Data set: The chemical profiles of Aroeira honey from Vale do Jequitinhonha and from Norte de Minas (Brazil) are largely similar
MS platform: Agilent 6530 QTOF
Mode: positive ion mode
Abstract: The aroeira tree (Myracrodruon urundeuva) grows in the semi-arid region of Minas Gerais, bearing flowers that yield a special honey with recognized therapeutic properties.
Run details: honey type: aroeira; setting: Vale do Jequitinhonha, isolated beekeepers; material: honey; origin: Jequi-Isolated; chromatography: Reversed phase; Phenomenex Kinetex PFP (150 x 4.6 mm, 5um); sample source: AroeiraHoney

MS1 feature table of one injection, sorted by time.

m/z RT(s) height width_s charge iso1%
151.112 685 1.1e3 13 - -
210.149 685 1.0e3 4 - -
323.142 685 9.6e2 7 - -
943.992 686 1.7e3 14 - -
174.091 686 1.6e3 5 - -
249.110 686 1.2e3 5 - -
350.105 686 1.2e3 8 - -
137.060 686 1.0e3 7 - -
132.100 686 9.2e2 3 - -
265.098 686 2.9e3 5 - -
311.142 686 1.3e3 11 - -
339.231 686 1.3e3 4 - -
225.148 687 1.3e3 3 - -
372.171 687 1.2e3 3 - -
295.170 687 1.1e3 4 - -
429.240 687 1.1e3 7 - -
207.104 687 9.8e2 5 - -
293.130 687 9.6e2 5 - -
110.070 687 8.5e2 5 - -
247.131 687 1.8e3 5 - -
122.128 687 1.4e3 3 - -
325.274 687 1.2e3 5 - -
207.138 687 9.9e2 5 - -
160.077 687 8.4e2 3 - -
150.125 688 1.7e3 11 - -
271.113 688 1.5e3 6 - -
368.067 688 1.0e3 11 - -
167.107 688 8.9e2 9 - -
120.045 688 8.5e2 2 - -
273.096 688 8.5e2 8 - -
230.014 689 1.6e3 5 - -
198.127 689 1.4e3 22 - -
317.198 689 1.1e3 6 - -
152.903 689 9.1e2 9 - -
253.142 689 1.4e3 3 - -
144.044 690 1.8e3 4 - -
283.143 690 1.3e3 6 - -
349.184 690 1.1e3 6 - -
204.889 690 9.0e2 6 - -
477.819 690 8.5e2 8 - -
